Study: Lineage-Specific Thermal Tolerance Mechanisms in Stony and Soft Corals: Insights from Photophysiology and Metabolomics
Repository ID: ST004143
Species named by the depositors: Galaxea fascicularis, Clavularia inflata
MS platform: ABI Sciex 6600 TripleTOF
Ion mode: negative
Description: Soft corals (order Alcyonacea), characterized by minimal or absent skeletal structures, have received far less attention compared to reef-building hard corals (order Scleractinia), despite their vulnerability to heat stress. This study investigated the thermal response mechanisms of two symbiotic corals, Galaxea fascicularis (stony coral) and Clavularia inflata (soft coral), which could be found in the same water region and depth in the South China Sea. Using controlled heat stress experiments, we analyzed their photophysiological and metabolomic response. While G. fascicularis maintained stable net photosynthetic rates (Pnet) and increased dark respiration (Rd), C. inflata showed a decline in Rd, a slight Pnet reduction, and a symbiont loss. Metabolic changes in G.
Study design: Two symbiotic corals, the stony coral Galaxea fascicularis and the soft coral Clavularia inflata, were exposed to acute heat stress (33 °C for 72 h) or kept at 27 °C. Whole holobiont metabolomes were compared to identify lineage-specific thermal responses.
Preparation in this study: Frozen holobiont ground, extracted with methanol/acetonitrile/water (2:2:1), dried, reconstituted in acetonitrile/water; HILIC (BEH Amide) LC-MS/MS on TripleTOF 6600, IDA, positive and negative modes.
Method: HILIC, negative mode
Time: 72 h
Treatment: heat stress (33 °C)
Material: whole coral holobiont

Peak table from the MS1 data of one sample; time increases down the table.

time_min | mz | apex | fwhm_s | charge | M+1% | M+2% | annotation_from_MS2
1.43 | 265.147 | 7.8e4 | 72 | - | - | - |
1.43 | 772.511 | 6.2e4 | 8 | 1 | 49 | 47 |
1.43 | 811.530 | 3.9e4 | 4 | 1 | 48 | - |
1.44 | 111.020 | 2.0e5 | 9 | 1 | 6 | - |
1.44 | 307.190 | 1.6e5 | 16 | 1 | 21 | - |
1.48 | 623.319 | 1.4e5 | 8 | 1 | 33 | 16 |
1.48 | 621.298 | 6.3e4 | 8 | 1 | 39 | - |
1.51 | 951.568 | 8.5e4 | 14 | 1 | 55 | 24 |
1.54 | 573.315 | 1.7e5 | 3 | - | - | - |
1.54 | 551.339 | 5.2e4 | 7 | 1 | 27 | 7 |
1.55 | 574.285 | 3.4e5 | 10 | 1 | 31 | 15 |
1.55 | 491.319 | 4.9e4 | 10 | 1 | 27 | - |
1.56 | 511.290 | 8.7e5 | 8 | 1 | 29 | 12 |
1.56 | 571.311 | 7.9e5 | 8 | - | - | - |
1.56 | 572.300 | 4.2e5 | 8 | - | - | - |
1.56 | 547.263 | 4.0e5 | 10 | 1 | 33 | 40 |
1.56 | 615.300 | 2.1e5 | 7 | 1 | 33 | 16 |
1.56 | 545.251 | 2.0e5 | 11 | 1 | 30 | - |
1.56 | 613.284 | 1.1e5 | 7 | 1 | 35 | - |
1.56 | 557.289 | 7.8e4 | 12 | 1 | 45 | - |
1.56 | 1021.563 | 4.9e4 | 9 | 1 | 55 | - |
1.56 | 1023.583 | 3.8e4 | 7 | 1 | 60 | 29 |
1.58 | 365.269 | 1.9e5 | 6 | 1 | 25 | 3 | C22H37O4-
1.58 | 275.201 | 1.0e5 | 8 | 1 | 19 | - |
1.58 | 383.279 | 8.1e4 | 6 | 1 | 23 | 4 |
1.58 | 253.092 | 5.5e4 | 10 | 1 | 11 | - |
1.58 | 935.572 | 4.7e4 | 22 | - | - | - |
1.58 | 489.304 | 3.8e4 | 8 | 1 | 28 | - |
1.59 | 993.540 | 4.8e4 | 42 | - | - | - |
1.60 | 243.017 | 4.0e4 | 17 | 1 | 10 | - | C6H11O8S-
1.62 | 995.537 | 3.6e4 | 37 | - | - | - |
1.63 | 485.273 | 4.0e4 | 7 | 1 | 28 | - |
1.67 | 201.149 | 7.8e4 | 5 | 1 | 10 | - | C11H21O3-
1.70 | 1020.553 | 4.0e4 | 37 | - | - | - |
1.71 | 723.513 | 8.5e4 | 14 | - | - | - |
1.73 | 537.304 | 8.2e4 | 9 | 1 | 33 | 8 |
1.73 | 597.324 | 7.4e4 | 9 | 1 | 37 | 13 |
1.73 | 600.299 | 3.5e4 | 21 | - | - | - |
1.75 | 722.510 | 1.9e5 | 14 | - | - | - | C41H74NO7P [M-H]-
1.75 | 720.494 | 4.2e4 | 12 | 1 | 48 | - |
1.75 | 169.086 | 3.8e4 | 6 | 1 | 11 | - | C9H13O3-
1.76 | 351.216 | 5.0e4 | 9 | 1 | 24 | - |
1.77 | 390.154 | 3.5e4 | 5 | 1 | 21 | - |
1.78 | 573.314 | 4.7e4 | 3 | - | - | - |
1.80 | 509.273 | 4.8e5 | 10 | 1 | 30 | - |
1.80 | 569.294 | 3.8e5 | 9 | 1 | 34 | - |
1.80 | 572.281 | 2.6e5 | 9 | - | - | - |
1.80 | 808.626 | 1.1e5 | 7 | 1 | 50 | - | C47H87NO9 [M-H]-
1.80 | 873.638 | 7.8e4 | 7 | 1 | 48 | 14 |
1.80 | 594.289 | 4.6e4 | 5 | 1 | 35 | - |
1.80 | 870.661 | 4.1e4 | 7 | - | - | - |
1.81 | 810.642 | 2.0e5 | 7 | 1 | 52 | 15 | C47H88NO9-
1.81 | 846.614 | 8.0e4 | 8 | 1 | 45 | 30 | C47H89ClNO9-
1.81 | 871.633 | 6.2e4 | 7 | 1 | 48 | - |
1.81 | 724.521 | 3.9e4 | 19 | - | - | - |
1.81 | 596.303 | 3.7e4 | 5 | - | - | - |
1.81 | 832.598 | 3.5e4 | 9 | 1 | 46 | 38 |
1.82 | 796.626 | 1.1e5 | 7 | 1 | 49 | 13 | C46H87NO9 [M-H]-
1.82 | 794.610 | 5.2e4 | 7 | 1 | 50 | - | C46H85NO9 [M-H]-
1.82 | 859.620 | 4.8e4 | 7 | 1 | 55 | 17 |
1.82 | 857.611 | 4.6e4 | 10 | - | - | - |
1.82 | 349.200 | 3.9e4 | 5 | 1 | 23 | - |
1.83 | 782.612 | 1.7e5 | 7 | 1 | 49 | 15 | C45H84NO9-
1.83 | 845.607 | 7.0e4 | 7 | - | - | - |
1.83 | 818.585 | 4.6e4 | 8 | 1 | 49 | 39 | C45H85ClNO9-
1.84 | 842.630 | 4.0e4 | 9 | 1 | 58 | - |
1.85 | 957.554 | 1.3e5 | 34 | 1 | 58 | 28 |
1.85 | 854.622 | 9.0e4 | 13 | 1 | 61 | - |
1.86 | 852.605 | 6.0e4 | 10 | 1 | 58 | - |
1.86 | 754.579 | 5.6e4 | 7 | 1 | 44 | 13 | C43H81NO9 [M-H]-
1.87 | 333.206 | 1.0e5 | 9 | - | - | - | C20H29O4-
1.88 | 829.577 | 6.3e4 | 9 | - | - | - |
1.89 | 335.222 | 3.7e5 | 3 | 1 | 23 | 3 | C20H31O4-
1.89 | 826.591 | 2.8e5 | 8 | 1 | 52 | 34 | C44H82NO7P [M+CH3COO]-
1.89 | 726.549 | 1.9e5 | 6 | 1 | 48 | 12 | C41H77NO9 [M-H]-
1.89 | 789.544 | 6.9e4 | 6 | 1 | 61 | - |
1.89 | 830.573 | 5.8e4 | 11 | 1 | 44 | - |
1.89 | 812.554 | 3.6e4 | 12 | 1 | 65 | - |
1.89 | 762.525 | 3.5e4 | 7 | 1 | 52 | 60 | C41H77ClNO9-
1.90 | 824.578 | 1.3e5 | 8 | 1 | 52 | - | C46H83NO9P-
1.90 | 786.568 | 3.6e4 | 6 | 1 | 48 | 20 |
1.92 | 381.263 | 4.1e4 | 9 | 1 | 24 | - |
1.92 | 858.606 | 3.6e4 | 14 | - | - | - |
1.94 | 712.533 | 1.0e5 | 6 | 1 | 46 | - | C40H74NO9-
1.94 | 775.529 | 4.0e4 | 5 | 1 | 56 | - |
1.96 | 464.311 | 8.5e4 | 46 | - | - | - |
1.96 | 394.294 | 4.8e4 | 10 | 1 | 24 | 4 | C23H40NO4-
1.98 | 931.539 | 1.3e5 | 31 | 1 | 57 | - |
1.98 | 991.558 | 7.5e4 | 30 | 1 | 66 | - |
1.98 | 994.536 | 4.8e4 | 39 | - | - | - |
2.01 | 667.202 | 5.9e4 | 32 | 1 | 56 | 35 |
2.08 | 172.007 | 1.7e5 | 9 | 1 | 16 | 8 | C6H6NO3S-
2.09 | 345.021 | 8.0e4 | 8 | 1 | 20 | 12 |
2.09 | 157.991 | 3.7e4 | 9 | - | - | - | C5H4NO3S-
2.12 | 1069.553 | 1.2e5 | 9 | 1 | 66 | 29 |
2.17 | 1043.542 | 4.0e4 | 6 | 1 | 64 | - |
2.20 | 936.574 | 1.1e5 | 5 | 1 | 60 | 33 |
2.20 | 657.245 | 1.0e5 | 6 | 1 | 37 | 45 |
2.20 | 684.264 | 6.5e4 | 6 | 1 | 32 | 11 |
2.21 | 621.269 | 1.1e5 | 6 | 1 | 35 | 11 |
2.21 | 957.554 | 1.1e5 | 6 | 1 | 60 | - |
2.21 | 1020.554 | 3.9e4 | 6 | 1 | 54 | 27 |
2.22 | 930.606 | 1.1e5 | 4 | 1 | 67 | 30 |
2.22 | 1017.569 | 1.1e5 | 6 | 1 | 67 | 38 |
2.23 | 422.975 | 4.8e4 | 20 | 1 | 14 | 12 |
2.24 | 776.556 | 4.8e4 | 5 | 1 | 46 | - | C45H80NO7P [M-H]-
2.24 | 997.552 | 3.9e4 | 10 | 1 | 64 | 27 |
2.25 | 882.649 | 3.9e4 | 6 | 1 | 56 | 29 |
2.25 | 878.620 | 3.6e4 | 4 | 1 | 58 | - |
2.26 | 750.543 | 1.4e6 | 5 | 1 | 44 | - | C43H78NO7P [M-H]-
2.26 | 748.527 | 7.2e5 | 4 | 1 | 48 | - | C43H76NO7P [M-H]-
2.26 | 854.622 | 4.2e5 | 6 | 1 | 53 | 28 |
2.26 | 746.510 | 1.4e5 | 4 | 1 | 51 | - |
2.26 | 778.571 | 8.0e4 | 6 | 1 | 48 | - | C45H81NO7P-
2.28 | 852.606 | 2.7e5 | 6 | 1 | 54 | - |
2.28 | 850.592 | 1.3e5 | 6 | 1 | 54 | - |
2.28 | 736.524 | 6.0e4 | 4 | 1 | 45 | - |
2.28 | 857.609 | 5.8e4 | 8 | - | - | - |
2.28 | 896.633 | 4.4e4 | 5 | 1 | 58 | 27 |
2.29 | 722.511 | 2.7e6 | 4 | 1 | 43 | 19 | C41H74NO7P [M-H]-
2.29 | 864.572 | 1.1e5 | 5 | 1 | 57 | - |
2.30 | 826.592 | 1.2e6 | 4 | 1 | 49 | 27 | C44H82NO7P [M+CH3COO]-
2.30 | 720.495 | 5.8e5 | 3 | 1 | 49 | - |
2.30 | 752.554 | 4.7e5 | 5 | 1 | 44 | 14 |
2.30 | 829.588 | 1.7e5 | 6 | - | - | - |
2.30 | 788.519 | 7.2e4 | 4 | 1 | 50 | - |
2.30 | 868.601 | 5.6e4 | 5 | 1 | 50 | 33 |
2.30 | 780.585 | 5.2e4 | 6 | 1 | 49 | 14 |
2.31 | 824.579 | 5.8e5 | 4 | 1 | 50 | - | C46H83NO9P-
2.31 | 858.607 | 1.4e5 | 4 | 1 | 51 | - |
2.31 | 657.494 | 7.9e4 | 12 | 1 | 41 | 12 |
2.31 | 436.280 | 5.9e4 | 25 | 1 | 24 | - |
2.31 | 794.566 | 5.5e4 | 4 | 1 | 54 | 34 |
2.31 | 840.573 | 5.4e4 | 4 | 1 | 57 | - |
2.33 | 830.608 | 1.0e5 | 4 | 1 | 47 | - |
2.34 | 814.555 | 1.3e5 | 4 | 1 | 53 | - |
2.34 | 800.574 | 9.3e4 | 3 | 1 | 49 | - |
2.34 | 798.561 | 6.7e4 | 4 | 1 | 51 | - |
2.34 | 844.600 | 5.1e4 | 5 | 1 | 55 | 44 |
2.35 | 812.544 | 1.5e5 | 4 | 1 | 51 | - |
2.35 | 802.588 | 1.1e5 | 3 | - | - | - |
2.35 | 816.569 | 1.1e5 | 4 | 1 | 51 | - | C44H83NO10P-
2.35 | 804.599 | 8.3e4 | 4 | 1 | 48 | 31 |
2.36 | 818.583 | 9.6e4 | 4 | 1 | 50 | 24 |
2.36 | 527.250 | 4.0e4 | 9 | 1 | 26 | 10 |
2.37 | 790.558 | 9.9e4 | 4 | 1 | 50 | 38 |
2.37 | 776.575 | 4.7e4 | 4 | 1 | 44 | - | C40H80NO7P [M+CH3COO]-
2.40 | 772.510 | 7.0e4 | 3 | 1 | 47 | - |
2.40 | 764.540 | 3.7e4 | 4 | 1 | 42 | - | C40H79NO10P-
2.41 | 620.377 | 8.4e4 | 11 | 1 | 37 | 17 |
2.42 | 168.033 | 1.1e5 | 8 | 1 | 6 | 6 | C4H10NO4S-
2.42 | 860.599 | 9.0e4 | 4 | 1 | 49 | - |
2.43 | 744.479 | 6.4e4 | 3 | 1 | 47 | - | C39H71NO10P-
2.44 | 1020.557 | 2.0e5 | 8 | - | - | - |
2.44 | 1043.588 | 4.3e4 | 7 | 1 | 64 | - |
2.44 | 983.569 | 4.2e4 | 8 | 1 | 59 | 36 |
2.46 | 957.555 | 3.6e5 | 10 | 1 | 56 | 29 |
2.46 | 832.569 | 1.3e5 | 4 | 1 | 49 | 23 |
2.46 | 1015.560 | 9.4e4 | 9 | 1 | 64 | - |
2.46 | 955.539 | 9.1e4 | 9 | 1 | 59 | - |
2.47 | 1017.577 | 3.7e5 | 9 | 1 | 64 | - |
2.47 | 936.648 | 4.2e4 | 4 | 1 | 52 | 18 |
2.48 | 1045.571 | 7.0e4 | 5 | 1 | 69 | 56 |
2.50 | 1019.565 | 2.9e5 | 6 | - | - | - |
2.50 | 1021.556 | 1.7e5 | 7 | 1 | 47 | 22 |
2.51 | 1005.533 | 6.2e4 | 4 | 1 | 59 | 52 |
2.52 | 481.255 | 7.7e4 | 4 | 1 | 26 | - |
2.52 | 535.301 | 3.7e4 | 3 | 1 | 34 | - |
2.53 | 993.534 | 3.9e6 | 6 | 1 | 55 | 51 |
2.53 | 991.527 | 9.6e5 | 4 | 1 | 59 | - |
2.55 | 979.517 | 4.8e4 | 6 | 1 | 55 | 53 |
2.56 | 989.544 | 3.8e4 | 10 | 1 | 57 | - |
2.56 | 929.523 | 3.6e4 | 10 | 1 | 52 | - |
2.57 | 967.518 | 4.6e6 | 4 | 1 | 51 | 54 |
2.57 | 965.501 | 4.9e5 | 5 | 1 | 57 | - |
2.57 | 931.540 | 2.9e5 | 6 | 1 | 56 | 28 |
2.59 | 134.048 | 1.1e6 | 7 | 1 | 7 | - |
2.59 | 945.531 | 6.4e5 | 3 | 1 | 53 | 62 |
2.59 | 943.513 | 3.3e5 | 4 | 1 | 51 | - |
2.60 | 555.283 | 2.4e6 | 5 | 1 | 28 | 11 |
2.60 | 941.500 | 2.1e5 | 4 | 1 | 59 | - |
2.60 | 243.062 | 3.8e4 | 7 | - | - | - |
2.61 | 1163.472 | 3.8e5 | 2 | 1 | 81 | 55 |
2.61 | 742.235 | 2.0e5 | 3 | 1 | 66 | 34 |
2.61 | 778.212 | 1.3e5 | 3 | 1 | 67 | 65 |
2.61 | 925.557 | 1.1e5 | 4 | 1 | 45 | 38 |
2.61 | 923.543 | 9.7e4 | 5 | 1 | 48 | - |
2.61 | 921.525 | 7.7e4 | 5 | 1 | 48 | - |
2.61 | 733.178 | 5.9e4 | 4 | 1 | 49 | 33 |
2.62 | 643.159 | 6.9e6 | 4 | 1 | 50 | 57 |
2.62 | 667.202 | 2.5e5 | 4 | 1 | 55 | 30 |
2.62 | 607.180 | 9.7e4 | 3 | 2 | 59 | - |
2.62 | 608.182 | 7.0e4 | 3 | 1 | 25 | - |
2.62 | 670.186 | 6.2e4 | 3 | 1 | 41 | - |
2.63 | 919.515 | 7.1e4 | 5 | 1 | 54 | - |
2.64 | 279.038 | 1.2e5 | 7 | 1 | 11 | 38 |
2.64 | 481.255 | 8.8e4 | 3 | 1 | 23 | - |
2.65 | 897.531 | 1.3e5 | 3 | 1 | 49 | 52 |
2.68 | 527.251 | 1.3e5 | 4 | 1 | 28 | 11 |
2.72 | 422.975 | 5.1e4 | 9 | 1 | 16 | 12 |
